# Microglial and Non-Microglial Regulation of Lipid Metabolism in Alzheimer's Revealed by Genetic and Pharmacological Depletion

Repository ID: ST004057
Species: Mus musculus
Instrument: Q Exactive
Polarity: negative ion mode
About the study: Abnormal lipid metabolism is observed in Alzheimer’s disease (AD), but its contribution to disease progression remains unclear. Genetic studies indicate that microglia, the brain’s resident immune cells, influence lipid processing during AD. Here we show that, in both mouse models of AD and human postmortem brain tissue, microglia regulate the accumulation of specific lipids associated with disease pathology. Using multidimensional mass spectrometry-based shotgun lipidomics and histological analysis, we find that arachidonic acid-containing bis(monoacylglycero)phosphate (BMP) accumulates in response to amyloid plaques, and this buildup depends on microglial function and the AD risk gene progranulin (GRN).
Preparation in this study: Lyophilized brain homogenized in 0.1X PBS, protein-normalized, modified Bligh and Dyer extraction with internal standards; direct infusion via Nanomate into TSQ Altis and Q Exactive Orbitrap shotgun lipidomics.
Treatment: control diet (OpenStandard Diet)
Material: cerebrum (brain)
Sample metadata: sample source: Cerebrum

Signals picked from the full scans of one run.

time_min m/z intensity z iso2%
1.34 991.913 1.4e5 - -
1.34 726.437 1.4e5 2 -
1.34 776.434 1.4e5 2 -
1.34 826.431 1.3e5 2 -
1.34 793.435 1.3e5 - -
1.34 617.945 1.3e5 - -
1.34 641.946 1.2e5 - -
1.34 918.832 1.2e5 - -
1.34 876.427 1.2e5 2 -
1.34 710.444 1.2e5 - -
1.34 554.951 1.1e5 1 -
1.34 890.929 1.0e5 - -
1.34 841.926 1.0e5 - -
1.34 584.949 1.0e5 - -
1.34 588.954 1.0e5 - -
1.34 859.426 1.0e5 2 -
1.34 874.928 9.7e4 - -
1.34 626.443 9.4e4 - -
1.34 724.942 9.0e4 - -
1.34 620.943 8.9e4 - -
1.34 990.922 8.9e4 - -
1.34 634.946 8.8e4 - -
1.34 688.947 8.3e4 - -
1.34 976.421 8.1e4 - -
1.34 959.420 8.0e4 2 -
1.34 774.935 8.0e4 - -
1.34 575.954 7.8e4 - -
1.34 759.433 7.7e4 - -
1.34 627.450 7.6e4 - -
1.34 974.915 7.5e4 - -
1.34 956.920 7.5e4 1 -
1.34 800.930 7.5e4 - -
1.34 810.436 7.2e4 2 -
1.34 656.941 6.7e4 - -
1.34 678.906 6.7e4 - -
1.34 604.948 6.6e4 - -
1.34 888.934 6.4e4 - -
1.34 992.415 6.3e4 - -
1.34 704.942 6.2e4 - -
1.34 640.946 6.1e4 - -
1.34 892.423 5.7e4 - -
1.34 870.945 5.3e4 - -
1.34 861.891 4.9e4 - -
1.34 761.898 4.8e4 - -
1.34 850.926 4.8e4 2 -
1.34 734.938 4.8e4 - -
1.34 833.927 4.7e4 1 -
1.34 659.449 4.5e4 - -
1.34 670.941 4.4e4 - -
1.34 900.922 4.4e4 - -
1.34 840.932 4.1e4 - -
1.34 642.447 4.0e4 - -
1.34 742.441 4.0e4 - -
1.34 933.920 4.0e4 - -
1.34 578.912 3.9e4 - -
1.34 630.958 3.8e4 - -
1.34 638.950 3.8e4 - -
1.34 875.429 3.6e4 - -
1.34 878.892 3.6e4 - -
1.34 855.934 3.6e4 - -
1.34 585.451 3.5e4 - -
1.34 557.946 3.4e4 - -
1.34 818.838 3.3e4 - -
1.34 994.881 3.2e4 - -
1.34 825.433 3.1e4 - -
1.34 733.933 3.1e4 - -
1.34 815.842 3.1e4 - -
1.34 635.447 3.1e4 - -
1.34 915.836 3.0e4 - -
1.34 753.954 3.0e4 - -
1.34 838.937 3.0e4 - -
1.34 917.924 2.9e4 1 -
1.34 919.941 2.8e4 - -
1.34 644.957 2.8e4 - -
1.34 644.913 2.8e4 - -
1.34 702.963 2.7e4 - -
1.34 587.970 2.7e4 - -
1.34 591.449 2.6e4 - -
1.34 573.958 2.6e4 - -
1.34 751.436 2.6e4 - -
1.34 819.946 2.6e4 - -
1.34 646.952 2.5e4 - -
1.34 802.956 2.3e4 - -
1.34 738.958 2.2e4 - -
1.34 960.887 2.2e4 - -
1.34 601.971 2.2e4 - -
1.34 877.892 2.1e4 - -
1.34 860.894 2.0e4 - -
1.34 784.950 2.0e4 - -
1.34 651.337 2.0e4 - -
1.35 920.844 4.1e5 - -
1.35 920.923 2.2e5 1 17
1.35 754.938 1.8e5 1 47
1.35 986.912 1.4e5 1 -
1.35 680.954 1.1e5 - -
1.35 567.948 9.8e4 - -
1.35 780.948 7.0e4 - -
1.35 934.940 6.7e4 - -
1.35 868.948 6.5e4 - -
1.35 668.961 6.1e4 - -
